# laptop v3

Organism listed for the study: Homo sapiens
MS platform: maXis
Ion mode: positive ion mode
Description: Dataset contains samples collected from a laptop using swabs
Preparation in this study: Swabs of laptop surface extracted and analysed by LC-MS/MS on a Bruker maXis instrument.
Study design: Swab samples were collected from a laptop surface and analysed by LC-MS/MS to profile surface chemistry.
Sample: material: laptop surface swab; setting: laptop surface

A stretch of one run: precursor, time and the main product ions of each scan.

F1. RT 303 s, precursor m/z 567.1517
M/Z        intensity
---------------------
567.1589   564
565.3683   1000
565.2699   243
564.3549   591
563.3600   295
547.3691   216
507.3165   195
433.2649   237
389.1105   301
364.1985   195
363.2101   303
319.1100   229
318.1195   195
317.1102   802
259.1278   211
259.0679   240
219.0406   237
193.1193   208
166.0892   256
163.0726   224
160.9975   222
133.1030   195

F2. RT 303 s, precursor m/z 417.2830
M/Z        intensity
---------------------
417.2782   1000
415.2418   277
415.2084   184
374.2065   161
311.1820   96
274.1925   96
235.1010   113
217.1668   101
211.1320   107
209.0545   98
201.1447   136
201.1289   105
193.1232   155
192.1407   99
190.0571   105
171.0249   101
159.1068   103
151.1306   103
136.1182   99
130.0785   105
119.0862   122
105.0679   115

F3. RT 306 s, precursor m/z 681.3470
M/Z        intensity
---------------------
681.3501   1000
679.4587   435
679.3450   203
553.3071   126
495.2393   136
493.2384   212
469.2950   131
438.1989   143
365.2415   126
337.2362   228
335.2226   126
301.1866   135
267.1196   234
265.1451   131
227.1292   493
207.1067   166
199.1090   138
184.0728   255
179.1045   141
173.0961   155
149.1330   129
123.0375   140

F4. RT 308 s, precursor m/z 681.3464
M/Z        intensity
---------------------
681.3458   1000
679.4416   106
679.3533   117
678.3290   105
494.2467   80
493.2439   306
437.2165   175
337.2661   69
335.1747   97
309.1655   82
305.1456   72
269.1393   63
267.1237   209
265.1055   110
249.1483   134
227.1275   102
184.0728   130
172.1025   72
125.0979   74
113.0988   69
109.1007   95
97.0997    100

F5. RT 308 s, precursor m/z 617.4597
M/Z        intensity
---------------------
617.4588   1000
615.3454   92
615.2979   76
600.3788   60
599.3450   69
517.3188   61
504.2927   52
503.3013   51
501.2983   54
475.2792   59
445.2290   53
419.2405   52
417.2466   62
413.2343   52
391.2072   56
375.2156   73
310.1697   52
274.1459   60
189.0938   77
171.1237   61
149.0905   58
111.0799   63

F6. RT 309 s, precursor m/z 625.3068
M/Z        intensity
---------------------
623.3405   774
539.2906   507
453.2390   567
438.2280   800
437.2164   1000
423.2350   487
361.2170   434
333.2144   627
295.2054   460
294.2053   500
291.1659   420
277.2095   460
250.1239   420
229.1426   487
227.1320   914
193.0783   527
176.1283   427
163.1163   640
161.0988   554
143.1171   453
135.0799   600
90.9275    413

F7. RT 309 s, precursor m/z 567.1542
M/Z        intensity
---------------------
567.1518   199
565.3631   1000
564.3593   590
547.3423   218
470.0985   171
449.2805   169
448.2783   276
409.2213   206
393.0201   169
335.2147   173
318.1209   192
317.1124   811
289.1943   206
273.0299   232
261.1119   171
259.0640   229
227.1238   173
221.1588   166
219.0377   246
209.1147   180
203.1398   201
125.0980   176

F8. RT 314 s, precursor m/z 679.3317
M/Z        intensity
---------------------
679.3387   1000
677.4004   363
677.3619   440
437.2179   251
365.2276   420
364.2127   206
363.2284   204
337.2697   321
337.2414   241
335.1839   224
263.2365   552
245.2260   356
235.0802   199
227.1271   197
211.0945   204
175.1483   366
175.1096   465
165.1342   271
143.0781   204
135.1164   216
135.0467   209
125.0962   281

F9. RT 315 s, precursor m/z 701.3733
M/Z        intensity
---------------------
701.3730   1000
699.4502   87
699.3795   104
698.4254   53
683.4003   47
585.3327   80
540.3155   114
539.3124   168
385.1747   60
383.2357   46
331.1906   58
276.1257   52
251.1359   46
247.1859   58
227.1266   62
207.1497   46
203.0503   47
171.0985   49
164.1042   47
151.0673   70
149.0957   60
91.0556    52

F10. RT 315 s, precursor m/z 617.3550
M/Z        intensity
---------------------
617.3634   1000
615.3954   259
615.3345   295
429.2441   446
415.2357   374
411.2360   621
397.2296   425
393.2333   352
333.1645   304
265.1560   256
241.1450   346
227.1283   563
185.1194   524
171.1011   596
157.0999   268
153.0913   352
149.0920   289
139.1146   343
125.0986   367
121.1017   277
109.0661   292
97.1090    292

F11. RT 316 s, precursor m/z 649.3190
M/Z        intensity
---------------------
649.3218   1000
647.4435   305
647.3966   414
646.3907   197
631.3793   197
476.2366   297
475.2191   192
462.2187   197
433.2553   214
407.2028   192
375.2089   189
347.1731   238
335.2157   359
293.1307   243
267.1579   262
249.1495   246
193.1170   222
167.0826   243
163.1081   216
133.0894   246
119.0907   189
107.0895   281

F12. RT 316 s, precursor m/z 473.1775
M/Z        intensity
---------------------
473.1768   1000
471.3106   129
403.2425   167
351.2191   143
339.2198   96
321.1700   105
301.2312   102
255.0978   131
249.1434   103
237.1066   100
217.1991   98
207.2439   118
171.1118   147
165.1338   96
159.1144   167
153.1008   103
147.1146   111
125.0237   102
121.1017   94
119.1000   103
119.0831   194
109.0654   102

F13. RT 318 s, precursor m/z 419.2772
M/Z        intensity
---------------------
419.2739   1000
417.2621   186
415.6559   64
402.2625   67
401.2646   119
359.2804   64
335.1888   63
303.2084   67
296.2993   70
251.2128   64
251.1246   64
227.0462   66
225.1118   92
225.0581   81
223.0342   89
205.0884   63
199.0622   71
164.1474   72
159.1194   74
147.1221   66
123.0793   70
110.9729   68

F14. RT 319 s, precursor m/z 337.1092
M/Z        intensity
---------------------
312.1756   531
301.7698   615
274.7592   667
268.0476   542
249.0477   625
210.1019   490
208.1323   615
208.1007   490
202.0161   500
197.0108   510
180.1273   552
180.0031   542
178.9957   834
162.0078   510
161.0956   500
160.9909   1000
149.0578   823
120.0451   646
119.0820   552
117.0080   490
105.0337   604
88.0364    521

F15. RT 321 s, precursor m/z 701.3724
M/Z        intensity
---------------------
701.3743   1000
699.4125   133
641.3484   62
540.3214   71
539.3196   189
502.2775   101
477.2911   61
455.2752   73
441.2036   81
391.2534   93
389.2604   92
387.2114   93
363.2246   75
337.1407   59
337.1071   122
263.1261   74
249.2000   79
218.0881   67
203.1500   85
195.0973   63
171.1041   70
135.0810   77

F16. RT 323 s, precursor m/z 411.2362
M/Z        intensity
---------------------
411.2354   1000
374.2375   122
301.1903   111
252.1403   159
245.1174   106
192.1188   106
187.1545   115
187.0838   113
169.1010   122
145.1029   111
137.0967   117
136.0779   143
135.1226   122
131.0843   106
129.0691   111
121.0997   131
119.0842   108
111.0444   120
107.0843   111
106.0765   111
105.0703   122
104.0586   136

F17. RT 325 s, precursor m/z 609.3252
M/Z        intensity
---------------------
609.3226   1000
607.3541   478
607.3162   315
572.3514   148
491.2422   144
437.2109   272
422.2142   161
421.2202   282
399.2379   146
341.1966   165
339.2459   224
335.2041   195
303.1585   146
293.1731   159
291.1920   152
271.1684   163
227.1242   165
211.0953   209
155.1025   230
147.1194   167
125.0935   183
105.0711   219

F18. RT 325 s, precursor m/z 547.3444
M/Z        intensity
---------------------
545.3542   1000
527.3314   149
512.6780   131
488.3046   141
485.2571   131
449.2820   131
429.2662   129
405.2525   131
403.2509   226
373.2333   139
345.2018   272
331.2161   175
319.1931   165
309.1744   167
307.1889   131
294.1979   185
280.1611   127
277.1819   163
245.1661   123
163.0715   143
149.0624   133
90.1270    193

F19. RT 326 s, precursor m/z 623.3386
M/Z        intensity
---------------------
623.3375   1000
621.4164   449
621.4027   257
620.3726   140
452.2303   163
438.2258   200
435.2347   444
421.2241   156
403.2411   156
363.2255   144
348.1907   146
293.1667   224
291.1582   165
229.1601   152
227.1281   204
185.1223   156
182.1234   158
167.0796   132
166.0860   123
145.1027   142
133.0962   146
115.0566   126

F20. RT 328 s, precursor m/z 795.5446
M/Z        intensity
---------------------
795.5410   1000
793.4469   123
793.3915   149
733.3939   84
591.3383   85
485.2088   99
483.3408   90
419.2720   83
382.2659   90
379.2057   100
292.1317   104
227.1282   134
201.1298   89
177.0948   108
162.0677   115
155.0871   87
153.0913   109
149.0917   109
137.0968   94
135.0873   154
121.1046   130
97.0636    103

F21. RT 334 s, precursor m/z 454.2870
M/Z        intensity
---------------------
454.2834   1000
451.3021   241
451.2663   175
437.2466   173
409.2474   145
399.3323   173
339.1687   159
321.1951   167
319.1923   148
313.2116   153
291.1977   175
280.1213   159
239.1828   142
233.0811   153
227.1691   238
223.1531   148
207.1696   142
182.1022   203
149.1276   159
129.0533   148
123.0793   225
121.1041   142

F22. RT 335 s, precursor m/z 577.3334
M/Z        intensity
---------------------
575.3455   1000
574.3329   209
563.3583   233
531.3358   196
459.2554   206
435.2625   203
435.1890   209
375.2037   236
363.2118   286
361.1973   495
339.1468   272
333.1971   279
293.1737   209
277.2118   213
276.1287   402
275.1225   734
267.1260   239
261.1677   223
219.0943   262
205.1340   405
195.1005   213
175.0689   239

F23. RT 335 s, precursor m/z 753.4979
M/Z        intensity
---------------------
753.4941   1000
751.4697   98
751.4310   106
750.4222   140
565.2986   77
525.3110   95
507.3059   86
491.2525   77
482.3018   82
423.2542   91
388.1195   86
385.2651   73
381.1896   99
373.1805   102
339.1811   73
333.1555   80
283.1479   73
253.1359   97
184.0704   87
181.1199   76
163.1084   75
76.0337    78

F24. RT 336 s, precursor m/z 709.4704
M/Z        intensity
---------------------
709.4691   1000
707.4481   108
707.3874   48
706.4481   58
706.4078   76
678.0193   40
521.3027   52
437.2125   38
395.2603   51
390.2061   38
379.2101   43
377.2329   52
371.1779   43
333.2077   61
275.1985   41
267.1771   39
245.1373   50
213.0897   39
184.0726   47
157.0867   49
149.0965   49
125.0949   57

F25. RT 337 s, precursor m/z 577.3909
M/Z        intensity
---------------------
577.3912   1000
575.3846   72
575.3516   93
575.3182   48
462.3202   31
433.2491   33
419.2482   31
407.1992   33
403.2450   33
361.2127   43
361.1881   32
342.2070   40
332.1918   46
321.2480   36
277.1796   49
275.1208   47
251.1320   33
223.1557   35
221.1116   33
177.1267   33
149.0890   33
137.0523   32

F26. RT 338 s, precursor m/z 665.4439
M/Z        intensity
---------------------
665.4398   1000
663.4034   322
662.4210   150
619.4145   129
475.2290   140
419.2688   129
405.2581   129
358.1539   190
357.1330   159
349.1859   161
331.1841   144
291.1789   129
267.1214   146
207.1105   127
184.0714   129
171.1161   152
165.1218   167
163.1271   125
159.1155   136
131.0872   129
109.0603   163
91.0600    134

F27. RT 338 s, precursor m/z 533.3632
M/Z        intensity
---------------------
533.3670   1000
531.3635   191
487.9551   21
443.3044   27
419.2630   20
333.2102   20
263.1570   30
261.0800   20
249.1482   28
241.1207   25
227.1364   28
211.1116   26
184.0721   28
161.0986   24
151.1109   27
151.0743   21
145.0989   25
122.0643   37
121.0989   26
109.1018   21
98.9939    23
66.9980    19

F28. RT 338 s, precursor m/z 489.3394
M/Z        intensity
---------------------
489.3385   1000
487.3420   62
487.3039   82
486.2868   34
443.2853   40
359.2159   38
333.2000   37
325.2234   25
259.1308   25
253.1481   25
219.0813   29
206.1088   25
201.1716   26
199.1612   37
183.1074   51
173.1323   47
149.0259   25
147.1134   25
134.0704   26
127.1536   28
125.0658   27
106.8702   28

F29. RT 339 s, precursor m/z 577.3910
M/Z        intensity
---------------------
577.3907   1000
575.3477   72
575.3363   78
575.3191   149
445.2593   54
391.2039   56
387.2368   70
363.2054   58
361.1970   62
333.2111   59
321.1661   52
317.2106   63
307.0966   64
305.1654   59
294.2149   63
291.2181   50
275.1537   76
275.1273   99
251.1185   57
249.1422   68
133.0960   69
91.1017    52

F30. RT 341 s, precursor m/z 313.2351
M/Z        intensity
---------------------
313.2340   1000
300.9100   103
290.7564   173
266.0746   101
225.1683   101
224.0180   106
203.0515   103
199.0396   103
186.0515   95
185.0628   101
183.0692   98
181.1212   95
149.0557   158
147.0831   106
131.0850   118
121.1018   101
119.0840   126
117.0660   95
114.0627   93
107.0842   123
105.0312   178
97.9540    108

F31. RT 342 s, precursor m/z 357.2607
M/Z        intensity
---------------------
357.2628   1000
355.3148   90
341.1339   95
311.1117   68
310.9749   86
295.1774   71
285.1553   88
277.3391   115
215.1583   79
212.0748   71
211.1175   70
182.1074   64
175.0844   77
173.0958   75
171.0795   99
168.1867   75
165.0171   75
163.0688   66
157.0965   82
149.1012   77
125.9257   77
110.1011   77

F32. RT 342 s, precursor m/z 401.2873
M/Z        intensity
---------------------
401.2886   1000
394.1988   112
363.1802   117
354.1052   106
342.2182   119
338.2388   123
335.1994   110
319.1311   188
287.1802   99
284.2624   367
283.3018   102
283.2617   791
274.1396   102
271.1290   125
257.0959   121
232.0407   102
187.1543   104
184.8006   130
159.1217   164
149.1255   97
112.0900   123
86.9001    102

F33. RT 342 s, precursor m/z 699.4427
M/Z        intensity
---------------------
699.4439   1000
697.4267   100
696.4375   35
696.4000   32
681.4169   45
643.3824   45
570.3529   39
511.3393   64
431.2526   32
429.2234   32
417.2437   30
407.1880   31
367.2118   36
305.1224   33
281.1603   52
245.1544   46
227.1248   30
215.1583   30
184.0780   30
177.1109   39
151.1126   80
145.1015   34

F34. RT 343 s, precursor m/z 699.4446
M/Z        intensity
---------------------
699.4442   1000
697.4232   71
681.4206   52
641.4283   36
581.3552   48
512.3469   64
511.3366   92
508.2977   61
485.2492   43
379.2689   39
365.1358   36
359.2204   52
357.1342   55
227.1333   42
209.1180   39
205.0683   37
203.1792   37
157.1004   45
123.0461   37
121.1018   45
109.0998   75
105.8614   35

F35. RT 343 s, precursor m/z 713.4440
M/Z        intensity
---------------------
713.4417   1000
711.4098   601
547.3572   122
525.3435   95
464.2315   92
436.1931   95
387.2970   118
369.2289   102
368.1461   129
367.1384   402
366.1404   473
365.1361   332
352.2861   94
333.1758   114
287.1461   95
277.1174   96
271.1587   99
227.1254   217
225.1356   179
184.0707   103
147.0422   96
125.0931   151

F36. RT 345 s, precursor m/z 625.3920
M/Z        intensity
---------------------
625.3953   1000
623.3233   52
622.3614   55
565.3917   49
443.2519   50
435.3211   65
365.1333   96
325.1481   45
321.1911   60
317.1733   49
287.1297   72
283.1511   71
272.1678   45
258.1140   44
215.1991   50
199.0921   55
178.1259   72
173.0957   44
171.0655   70
119.0821   50
103.9611   46
97.0646    43

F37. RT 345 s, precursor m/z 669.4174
M/Z        intensity
---------------------
669.4224   1000
667.4525   433
667.3980   454
666.4459   305
666.4020   390
397.2920   230
365.1355   939
329.1740   355
327.1375   259
325.2327   209
295.1198   262
267.1655   224
243.1194   221
205.0768   215
202.0610   209
176.1411   233
165.0911   247
159.0791   224
151.0743   244
147.1187   212
137.0942   285
119.0796   212

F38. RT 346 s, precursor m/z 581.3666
M/Z        intensity
---------------------
581.3654   1000
579.4099   114
579.3436   350
578.8600   181
578.3424   96
567.3842   81
533.3446   80
448.3150   81
437.2483   96
345.1673   147
331.1719   119
323.1477   86
311.1608   77
277.1852   92
200.0938   81
179.7884   84
173.0644   89
163.0723   78
156.0714   80
154.0905   78
147.0783   111
123.0841   139

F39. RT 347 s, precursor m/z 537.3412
M/Z        intensity
---------------------
537.3350   1000
535.3324   251
534.3416   137
413.2675   120
353.1520   116
349.2877   114
293.2069   130
281.1228   180
275.1988   149
235.1224   168
231.1876   133
227.1318   199
209.1042   112
199.0950   205
195.0346   116
188.0259   112
178.1273   128
177.1253   151
173.0619   118
135.0832   126
105.0736   114
97.0705    110

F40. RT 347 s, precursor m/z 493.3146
M/Z        intensity
---------------------
493.3108   1000
491.3032   242
490.8134   287
429.3144   138
413.3160   129
341.1967   177
309.2349   129
263.1992   138
251.0426   115
235.1316   158
207.0436   134
185.0738   115
184.0786   154
177.0963   118
175.1071   195
151.0759   124
145.1053   124
135.1156   124
113.0500   118
109.0646   143
105.0702   122
97.0686    120

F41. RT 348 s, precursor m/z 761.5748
M/Z        intensity
---------------------
761.5761   1000
759.4871   90
759.4553   91
758.4714   68
758.4141   78
724.4311   45
573.3182   67
545.4493   42
535.3248   65
505.3219   46
473.2387   47
429.2558   59
375.1808   58
335.1978   50
259.1729   44
251.1190   41
227.1347   48
184.1203   43
166.0663   41
158.9666   43
153.0918   51
121.0714   41

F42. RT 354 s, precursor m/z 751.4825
M/Z        intensity
---------------------
751.4825   1000
749.4976   32
749.3719   20
748.4628   23
625.3076   21
609.3375   21
551.3168   33
518.7789   21
437.2103   28
411.2410   27
409.2044   23
408.2792   24
387.1759   20
366.1488   26
365.1353   73
343.2217   25
287.9291   21
283.0218   24
211.0948   25
163.1122   27
125.0979   24
109.0625   20

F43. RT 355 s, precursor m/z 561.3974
M/Z        intensity
---------------------
561.3977   1000
559.4100   36
559.3484   64
515.3776   35
463.2567   37
421.2535   47
374.1988   30
345.2077   46
306.1759   33
287.1646   40
268.2588   30
267.0812   31
231.1754   32
229.1159   32
189.8845   30
161.1373   36
149.1328   30
149.0988   33
147.1157   44
135.0439   44
131.0828   33
107.0860   29

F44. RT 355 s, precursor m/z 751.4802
M/Z        intensity
---------------------
751.4821   1000
749.4854   48
749.4706   70
749.4022   33
603.2742   35
563.3232   46
552.2961   34
551.3199   34
429.2154   35
419.1738   32
407.2022   37
366.1356   33
365.1350   71
331.1950   34
323.1865   34
287.1447   37
283.1594   34
229.8019   33
184.0738   45
171.0992   51
157.0884   37
105.0100   34

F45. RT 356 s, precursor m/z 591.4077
M/Z        intensity
---------------------
591.4103   1000
589.3911   77
589.3098   123
478.0793   73
473.3132   75
438.7425   68
402.2836   64
399.2407   64
398.3274   69
366.1400   133
365.1364   435
319.2332   69
291.0991   70
269.1898   80
261.1161   73
251.1358   81
202.1262   72
201.1690   68
191.0398   63
146.8180   63
138.0575   85
105.0405   63

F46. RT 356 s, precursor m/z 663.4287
M/Z        intensity
---------------------
663.4294   1000
661.4218   14
660.3508   13
546.3593   11
464.2457   22
463.3045   11
463.2573   25
455.3144   10
409.2270   13
371.1629   17
367.1379   23
366.1377   73
365.1354   244
325.1749   12
319.2184   14
243.1018   12
227.1238   11
184.0774   13
177.1341   11
160.1016   10
125.0971   17
119.0884   13

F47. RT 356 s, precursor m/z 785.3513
M/Z        intensity
---------------------
785.3493   125
783.4105   137
782.5258   274
781.5285   237
781.4859   139
754.4734   164
495.3108   118
487.2337   288
445.2316   203
444.2131   317
443.2040   1000
365.1378   264
335.1901   125
322.3113   124
275.1951   164
241.1487   122
225.1028   120
221.1389   137
207.0990   156
195.1012   149
142.9433   131
125.0942   127

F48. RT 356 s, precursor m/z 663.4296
M/Z        intensity
---------------------
663.4297   1000
661.4297   38
660.3585   14
563.3392   11
543.4028   18
463.2477   23
371.1610   14
367.1484   21
366.1431   67
365.1360   220
320.2569   20
317.2163   18
317.1926   16
261.1805   13
245.1460   13
242.1512   13
227.1311   26
199.1492   14
184.1067   15
171.1086   12
127.1067   13
97.0647    15

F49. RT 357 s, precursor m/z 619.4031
M/Z        intensity
---------------------
619.4019   1000
617.4083   17
617.3934   24
617.3743   18
617.3570   22
558.5058   9
419.2159   24
418.2382   9
405.3107   9
377.2747   11
366.1369   11
365.1313   39
349.1728   9
322.2396   9
321.2396   32
277.1805   11
243.0933   9
200.1354   9
184.0752   19
133.1019   12
93.0672    8
92.0590    9

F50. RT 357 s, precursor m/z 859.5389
M/Z        intensity
---------------------
859.5366   1000
857.5580   46
857.4987   45
855.5494   36
823.4964   39
773.4327   66
639.3326   49
618.9135   34
596.3141   46
523.2701   42
519.3392   35
517.3388   39
515.3688   34
515.2999   51
487.2301   50
371.1572   50
359.2097   53
315.1825   41
273.1839   37
271.1533   44
227.1268   45
155.0695   36

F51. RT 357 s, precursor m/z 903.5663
M/Z        intensity
---------------------
903.5633   1000
901.5831   59
899.6314   42
899.5214   42
817.4803   50
605.4802   44
566.3715   46
565.3451   50
562.3469   56
557.3305   52
522.2402   55
488.2149   46
419.2413   43
418.2260   50
407.2024   42
339.2089   46
293.2051   53
283.1512   42
244.1300   51
199.0926   49
184.0743   43
135.0798   57

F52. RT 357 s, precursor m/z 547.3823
M/Z        intensity
---------------------
545.3443   1000
533.3727   134
529.3419   153
473.2744   167
447.2836   278
445.2966   132
431.2653   202
403.2427   193
387.2541   148
377.2299   172
365.1535   179
345.2039   169
329.2069   165
291.0857   153
274.2486   139
229.1995   151
227.1224   198
205.0991   132
191.1045   207
163.1452   148
156.0716   146
125.0993   235

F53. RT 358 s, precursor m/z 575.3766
M/Z        intensity
---------------------
575.3770   1000
573.3997   31
573.3618   17
573.3246   17
572.3184   10
434.2271   10
403.9868   10
392.1989   13
391.2116   14
376.2024   11
375.1954   18
365.1320   19
331.1761   12
249.1748   11
209.0743   10
207.1398   13
194.1221   10
177.1203   12
171.1021   13
161.1341   9
133.1031   21
132.0956   9

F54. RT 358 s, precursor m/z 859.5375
M/Z        intensity
---------------------
859.5369   1000
856.4852   43
774.4370   26
773.4179   28
715.3914   35
545.3277   32
513.3584   27
450.7861   27
435.3488   28
419.2142   26
403.2997   28
391.2114   30
375.2114   31
371.1647   29
351.2552   31
347.1728   30
331.1803   34
317.1808   26
281.0939   36
271.1510   46
199.0930   40
195.1013   29

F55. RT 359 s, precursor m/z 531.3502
M/Z        intensity
---------------------
531.3509   1000
529.3476   73
512.3452   16
497.3049   15
415.2799   58
413.2688   34
412.2519   15
411.3098   28
372.2591   17
371.2453   16
347.2183   23
343.2433   21
332.0256   14
331.1798   27
261.1431   22
261.1207   17
241.1364   20
229.1340   14
227.1270   15
171.1018   16
153.0931   14
149.0528   16

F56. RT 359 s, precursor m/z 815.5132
M/Z        intensity
---------------------
815.5134   1000
730.4167   29
729.3911   18
531.2625   23
515.3774   19
481.2520   23
477.2772   18
474.2786   22
463.2437   22
435.2287   23
419.2233   28
376.2520   19
315.1815   17
277.0911   18
247.1638   19
247.1322   18
243.1219   19
227.1317   24
215.0863   19
215.0535   19
186.0824   20
131.0829   18

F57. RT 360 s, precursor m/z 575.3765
M/Z        intensity
---------------------
575.3772   1000
573.4046   143
572.3422   36
509.3206   40
455.3346   46
393.2114   41
391.2087   36
376.2181   37
375.2017   37
333.3893   35
331.2169   53
331.2032   37
309.1729   37
301.1480   41
290.1027   36
274.1268   33
265.1513   39
250.1802   34
209.0806   49
159.1185   65
151.0329   51
109.1082   33

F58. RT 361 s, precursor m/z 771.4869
M/Z        intensity
---------------------
771.4874   1000
769.5017   31
768.4343   23
767.4446   20
699.3934   18
686.3818   26
685.3731   48
645.3591   19
523.2820   21
456.3418   36
455.3319   93
331.1761   42
315.1861   20
303.1841   18
303.1267   20
243.1228   32
203.0602   20
200.0952   24
199.0926   28
171.0612   22
156.0706   21
147.1161   21

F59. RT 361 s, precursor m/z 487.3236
M/Z        intensity
---------------------
487.3224   1000
485.3432   58
485.3049   48
450.7267   34
443.3108   39
369.2495   35
365.1400   41
338.0781   43
304.0780   34
299.2125   36
249.2029   42
248.2841   34
196.1301   35
191.1305   40
188.2304   36
159.1168   64
135.0762   51
130.0791   52
123.0924   40
117.0686   36
110.0615   38
109.0770   35

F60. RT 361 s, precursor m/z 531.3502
M/Z        intensity
---------------------
531.3569   1000
529.3550   514
513.3531   66
471.3056   65
431.2810   66
416.2924   85
415.2684   78
413.2667   62
389.2708   126
384.2079   59
373.2337   60
371.2622   74
331.1652   66
304.0364   60
279.1537   58
259.2078   66
227.1899   106
204.0701   59
193.1207   100
159.0742   58
131.0828   59
107.0822   75

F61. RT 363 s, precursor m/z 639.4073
M/Z        intensity
---------------------
639.4077   1000
637.3821   22
554.3019   20
553.2981   64
513.2714   16
391.1964   13
376.1881   14
375.1969   13
365.1358   141
303.1411   24
287.1473   31
243.1189   13
199.0950   29
185.0788   23
184.0727   148
183.1002   15
171.0626   19
156.0766   17
155.0690   14
141.0506   14
127.0347   18
124.9963   14

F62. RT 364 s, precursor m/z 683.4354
M/Z        intensity
---------------------
683.4347   1000
681.4348   54
680.4012   65
679.4396   33
651.4071   28
606.4196   44
605.4299   91
597.3297   36
507.2896   30
505.3413   59
435.2174   29
419.2185   28
375.2056   31
331.1692   37
303.1385   56
287.1372   30
227.1245   43
200.0987   58
199.0913   29
184.0731   79
171.0744   30
135.0740   29

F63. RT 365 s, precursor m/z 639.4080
M/Z        intensity
---------------------
639.4092   1000
637.3964   57
625.4194   33
562.3818   30
561.3929   88
555.2949   37
554.3043   36
553.3025   65
419.3329   32
375.2035   30
287.1462   35
283.2693   30
259.1142   33
215.0904   36
200.1002   40
199.0999   31
186.0793   37
184.0745   223
171.0633   37
155.0679   51
147.1146   58
111.0452   31
